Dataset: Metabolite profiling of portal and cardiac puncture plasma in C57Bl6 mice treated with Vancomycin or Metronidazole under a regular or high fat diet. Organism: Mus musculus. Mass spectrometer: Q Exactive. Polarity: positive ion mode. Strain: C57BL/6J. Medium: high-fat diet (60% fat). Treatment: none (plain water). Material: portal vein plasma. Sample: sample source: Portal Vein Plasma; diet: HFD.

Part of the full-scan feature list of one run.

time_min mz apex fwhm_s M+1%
3.21 689.472 4.9e5 23 18
3.21 686.524 3.2e5 21 36
3.22 76.272 1.1e6 8 -
3.22 708.445 1.0e6 14 42
3.22 732.523 6.2e5 15 -
3.22 144.981 5.9e5 1 -
3.23 100.075 6.1e5 2 7
3.24 240.179 2.3e5 17 -
3.25 731.521 1.5e6 16 -
3.25 224.090 6.8e5 9 -
3.25 668.453 6.4e5 23 -
3.25 76.384 4.2e5 15 -
3.26 124.086 3.8e5 2 -
3.26 688.469 2.8e6 26 -
3.26 223.153 2.5e6 19 -
3.26 76.272 1.2e6 9 -
3.28 100.075 5.9e5 11 -
3.28 224.156 2.7e5 18 13
3.30 135.101 2.7e5 6 -
3.31 74.351 2.3e5 2 -
3.33 632.166 2.6e6 13 46
3.33 74.350 2.1e5 2 -
3.34 144.981 1.1e6 1 -
3.34 146.979 5.6e5 1 -
3.34 74.351 3.2e5 2 -
3.34 131.533 2.5e5 1 -
3.35 634.173 3.0e5 10 -
3.37 657.198 6.2e5 9 -
3.37 665.164 4.9e5 7 39
3.37 687.166 3.2e5 16 -
3.37 619.158 3.3e5 8 49
3.37 651.139 2.6e5 16 -
3.37 678.170 2.1e5 8 42
3.37 614.176 1.1e6 11 37
3.37 649.169 3.1e5 8 36
3.37 685.140 2.5e5 9 -
3.38 672.175 1.4e6 12 -
3.38 611.245 4.4e5 9 -
3.38 74.096 3.5e5 2 -
3.38 658.201 2.7e5 9 -
